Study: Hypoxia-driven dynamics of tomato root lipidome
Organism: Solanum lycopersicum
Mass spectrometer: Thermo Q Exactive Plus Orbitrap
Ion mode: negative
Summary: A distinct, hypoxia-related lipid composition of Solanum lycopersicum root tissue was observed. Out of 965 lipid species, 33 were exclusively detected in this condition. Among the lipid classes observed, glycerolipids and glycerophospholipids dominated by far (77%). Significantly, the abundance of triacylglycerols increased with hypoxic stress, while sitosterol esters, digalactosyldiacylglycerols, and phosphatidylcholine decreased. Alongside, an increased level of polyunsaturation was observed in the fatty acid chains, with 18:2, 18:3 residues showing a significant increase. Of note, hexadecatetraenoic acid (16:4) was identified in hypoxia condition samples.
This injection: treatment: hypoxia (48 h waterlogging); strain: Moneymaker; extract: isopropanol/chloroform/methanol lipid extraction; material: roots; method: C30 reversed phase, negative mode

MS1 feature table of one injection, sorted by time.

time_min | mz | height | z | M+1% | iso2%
29.18 | 321.8696 | 7.1e4 | - | - | -
29.27 | 117.9349 | 3.0e5 | - | - | -
29.34 | 837.8067 | 6.3e4 | 1 | 77 | -
29.43 | 286.8652 | 1.9e5 | - | - | -
29.43 | 113.0219 | 1.4e5 | - | - | -
29.51 | 851.8226 | 2.4e5 | 1 | 67 | -
29.66 | 112.9801 | 1.9e5 | - | - | -
29.78 | 143.0337 | 6.3e4 | - | - | -
29.78 | 194.8530 | 6.1e4 | - | - | -
29.81 | 287.8660 | 3.4e5 | - | - | -
29.83 | 879.8529 | 1.2e5 | 1 | 49 | -
29.92 | 116.9194 | 3.7e5 | - | - | -
29.92 | 112.9803 | 2.0e5 | - | - | -
29.95 | 112.9462 | 1.5e5 | - | - | -
30.00 | 145.9224 | 3.0e5 | - | - | -
30.00 | 211.8501 | 2.9e5 | - | - | -
30.00 | 133.9223 | 1.5e5 | - | - | -
30.03 | 113.0236 | 1.9e5 | - | - | -
30.05 | 180.8586 | 1.9e5 | - | - | -
30.05 | 135.8935 | 1.4e5 | - | - | -
30.05 | 258.8755 | 7.3e4 | - | - | -
30.08 | 176.8581 | 8.9e4 | - | - | -
30.10 | 211.8456 | 9.6e4 | - | - | -
30.13 | 208.8481 | 4.4e5 | - | - | -
30.16 | 136.8903 | 3.3e5 | - | - | -
30.16 | 174.8600 | 1.2e5 | - | - | -
30.16 | 165.0182 | 7.1e4 | - | - | -
30.18 | 113.0222 | 1.9e5 | - | - | -
30.20 | 182.8559 | 6.0e4 | - | - | -
30.22 | 112.9450 | 1.8e5 | - | - | -
30.22 | 213.8465 | 1.2e5 | - | - | -
30.22 | 132.8989 | 6.4e4 | - | - | -
30.27 | 150.8884 | 1.1e5 | - | - | -
30.29 | 116.9194 | 4.4e5 | - | - | -
30.29 | 214.8509 | 3.4e5 | - | - | -
30.29 | 212.8452 | 1.0e5 | - | - | -
30.34 | 112.9802 | 1.8e5 | - | - | -
30.36 | 113.0234 | 2.1e5 | - | - | -
30.39 | 201.8013 | 1.5e5 | - | - | -
30.43 | 177.8591 | 1.3e5 | - | - | -
30.50 | 116.9195 | 4.3e5 | - | - | -
30.50 | 112.9799 | 2.1e5 | - | - | -
30.50 | 181.8366 | 1.1e5 | - | - | -
30.53 | 145.9224 | 3.4e5 | - | - | -
30.53 | 214.8458 | 2.7e5 | - | - | -
30.53 | 178.8581 | 1.4e5 | - | - | -
30.53 | 243.7550 | 6.0e4 | - | - | -
30.55 | 179.8395 | 1.1e5 | - | - | -
30.63 | 216.8480 | 1.3e5 | - | - | -
30.68 | 112.9463 | 1.5e5 | - | - | -
30.75 | 299.9190 | 1.5e5 | - | - | -
30.75 | 179.8593 | 7.0e4 | - | - | -
30.78 | 182.8605 | 9.3e4 | - | - | -
30.80 | 241.7576 | 7.1e4 | - | - | -
30.80 | 160.8408 | 6.1e4 | - | - | -
30.82 | 193.8148 | 7.8e4 | - | - | -
30.85 | 112.9800 | 2.1e5 | - | - | -
30.87 | 212.8452 | 9.4e4 | - | - | -
30.90 | 139.0058 | 6.8e4 | - | - | -
30.92 | 122.0233 | 6.7e4 | - | - | -
30.95 | 113.0237 | 1.7e5 | - | - | -
30.97 | 321.8140 | 2.8e5 | - | - | -
30.97 | 323.8111 | 9.7e4 | - | - | -
30.99 | 113.0227 | 2.4e5 | - | - | -
30.99 | 334.8546 | 2.0e5 | - | - | -
30.99 | 112.9462 | 1.6e5 | - | - | -
30.99 | 335.8559 | 1.4e5 | - | - | -
31.04 | 273.8272 | 2.3e5 | - | - | -
31.07 | 336.8555 | 2.7e5 | - | - | -
31.07 | 119.1064 | 9.9e4 | - | - | -
31.07 | 158.9897 | 8.1e4 | - | - | -
31.07 | 137.0344 | 7.7e4 | - | - | -
31.07 | 431.0869 | 5.8e4 | - | - | -
31.09 | 319.8170 | 3.3e5 | - | - | -
31.09 | 100.9245 | 1.9e5 | - | - | -
31.09 | 121.0281 | 1.9e5 | - | - | -
31.17 | 194.0814 | 1.8e5 | - | - | -
31.19 | 112.9459 | 1.8e5 | - | - | -
31.21 | 330.8569 | 1.5e5 | - | - | -
31.23 | 333.8558 | 1.9e5 | - | - | -
31.28 | 289.8662 | 2.0e5 | - | - | -
31.28 | 112.9448 | 1.9e5 | - | - | -
31.28 | 338.8575 | 1.2e5 | 1 | 19 | -
31.30 | 288.8648 | 3.4e5 | - | - | -
31.30 | 232.9862 | 1.2e5 | - | - | -
31.30 | 162.0185 | 9.9e4 | - | - | -
31.30 | 160.9782 | 8.8e4 | - | - | -
31.33 | 134.9204 | 5.9e4 | - | - | -
31.35 | 114.9326 | 2.4e5 | - | - | -
31.35 | 112.9802 | 2.0e5 | - | - | -
31.47 | 275.8240 | 2.0e5 | - | - | -
31.47 | 113.0237 | 1.7e5 | - | - | -
31.49 | 277.8211 | 6.7e4 | - | - | -
31.52 | 112.9801 | 1.9e5 | - | - | -
31.52 | 137.0232 | 9.1e4 | - | - | -
31.64 | 284.8670 | 3.2e5 | - | - | -
31.64 | 113.9248 | 2.6e5 | - | - | -
31.64 | 138.0184 | 1.9e5 | - | - | -
31.66 | 292.8677 | 2.0e5 | - | - | -
31.72 | 367.9063 | 6.3e4 | - | - | -
31.79 | 112.9460 | 2.1e5 | - | - | -
31.79 | 100.9244 | 1.8e5 | - | - | -
31.79 | 134.9205 | 5.5e4 | - | - | -
31.87 | 113.0220 | 2.0e5 | - | - | -
31.90 | 134.9204 | 6.2e4 | - | - | -
31.90 | 160.9900 | 6.1e4 | - | - | -
31.92 | 118.9228 | 3.6e5 | - | - | -
31.92 | 113.9248 | 2.6e5 | - | - | -
31.92 | 100.9244 | 2.1e5 | - | - | -
31.92 | 127.0387 | 7.1e4 | - | - | -
31.94 | 113.0232 | 2.4e5 | - | - | -
31.94 | 112.9800 | 2.2e5 | - | - | -
31.97 | 118.9314 | 5.8e4 | - | - | -
32.07 | 210.9157 | 1.6e5 | - | - | -
32.09 | 213.9101 | 3.1e5 | - | - | -
32.09 | 112.9808 | 2.0e5 | - | - | -
32.09 | 332.8548 | 1.2e5 | - | - | -
32.09 | 212.8451 | 6.0e4 | - | - | -
32.09 | 259.9006 | 5.6e4 | - | - | -
32.11 | 134.9204 | 7.1e4 | - | - | -
32.14 | 114.9326 | 2.5e5 | - | - | -
32.16 | 133.9223 | 2.4e5 | - | - | -
32.20 | 142.9278 | 2.3e5 | - | - | -
32.20 | 112.9450 | 2.1e5 | - | - | -
32.27 | 112.9808 | 2.3e5 | - | - | -
32.27 | 113.0222 | 2.0e5 | - | - | -
32.33 | 112.9802 | 2.2e5 | - | - | -
32.42 | 214.9086 | 9.5e4 | - | - | -
32.49 | 101.9226 | 6.1e4 | - | - | -
32.58 | 112.9459 | 2.1e5 | - | - | -
32.62 | 112.9801 | 2.1e5 | - | - | -
32.69 | 116.9196 | 4.1e5 | - | - | -
32.74 | 113.0231 | 2.8e5 | - | - | -
32.74 | 112.9801 | 2.5e5 | - | - | -
32.74 | 150.8884 | 1.1e5 | - | - | -
32.77 | 134.9204 | 6.1e4 | - | - | -
32.85 | 112.9448 | 2.0e5 | - | - | -
32.90 | 113.0236 | 2.3e5 | - | - | -
32.95 | 145.9224 | 4.6e5 | - | - | -
32.95 | 112.9464 | 1.4e5 | - | - | -
33.00 | 113.0225 | 2.1e5 | - | - | -
33.03 | 134.9204 | 5.8e4 | - | - | -
33.17 | 112.9463 | 1.6e5 | - | - | -
33.27 | 112.9800 | 2.1e5 | - | - | -
33.29 | 145.9224 | 4.2e5 | - | - | -
33.35 | 112.9450 | 2.3e5 | - | - | -
33.44 | 113.0238 | 1.8e5 | - | - | -
33.49 | 113.0228 | 2.5e5 | - | - | -
33.52 | 134.9204 | 6.1e4 | - | - | -
33.53 | 112.9906 | 6.5e4 | - | - | -
33.55 | 150.8884 | 1.0e5 | - | - | -
33.57 | 368.9613 | 6.3e4 | - | - | -
33.64 | 112.9802 | 2.3e5 | - | - | -
33.72 | 112.9801 | 2.3e5 | - | - | -
33.80 | 113.0228 | 2.4e5 | - | - | -
33.80 | 112.9807 | 1.6e5 | - | - | -
33.80 | 300.0675 | 9.3e4 | - | - | -
33.89 | 113.0227 | 2.5e5 | - | - | -
33.92 | 116.9198 | 4.1e5 | - | - | -
33.98 | 112.9799 | 2.3e5 | - | - | -
34.05 | 112.9457 | 2.4e5 | - | - | -
34.08 | 138.0184 | 1.8e5 | - | - | -
34.10 | 317.0057 | 2.1e5 | - | - | -
34.10 | 100.9446 | 1.2e5 | - | - | -
34.15 | 112.9800 | 2.3e5 | - | - | -
34.15 | 145.0494 | 2.2e5 | - | - | -
34.23 | 145.9224 | 4.0e5 | - | - | -
34.24 | 114.9884 | 1.7e5 | - | - | -
34.26 | 116.9194 | 4.6e5 | - | - | -
34.26 | 150.8884 | 9.7e4 | - | - | -
34.31 | 113.0228 | 2.5e5 | - | - | -
34.36 | 103.0386 | 1.9e5 | - | - | -
34.40 | 112.9444 | 1.8e5 | - | - | -
34.43 | 116.9195 | 4.5e5 | - | - | -
34.43 | 112.9803 | 2.3e5 | - | - | -
34.45 | 113.0237 | 2.3e5 | - | - | -
34.49 | 112.9453 | 2.2e5 | - | - | -
34.58 | 112.9804 | 2.1e5 | - | - | -
34.60 | 113.0237 | 1.7e5 | - | - | -
34.63 | 215.0092 | 6.6e4 | - | - | -
34.66 | 113.0217 | 1.1e5 | - | - | -
34.72 | 459.8862 | 9.0e4 | - | - | -
34.79 | 113.0226 | 2.3e5 | - | - | -
34.81 | 527.8733 | 1.0e5 | - | - | -
34.94 | 112.9456 | 2.1e5 | - | - | -
34.96 | 413.8963 | 7.4e4 | - | - | -
35.01 | 116.9195 | 4.8e5 | - | - | -
35.01 | 112.9447 | 2.0e5 | - | - | -
35.04 | 228.9053 | 4.4e5 | - | - | -
35.04 | 145.9224 | 4.0e5 | - | - | -
35.04 | 112.9801 | 2.4e5 | - | - | -
35.06 | 112.9457 | 2.0e5 | - | - | -
35.10 | 113.0236 | 2.0e5 | - | - | -
35.14 | 113.0226 | 2.6e5 | - | - | -
35.16 | 159.8928 | 8.6e4 | - | - | -
35.19 | 112.9803 | 2.3e5 | - | - | -
35.23 | 112.9460 | 2.1e5 | - | - | -
35.24 | 116.9195 | 4.5e5 | - | - | -
35.43 | 112.9802 | 2.3e5 | - | - | -
35.45 | 116.9195 | 4.4e5 | - | - | -
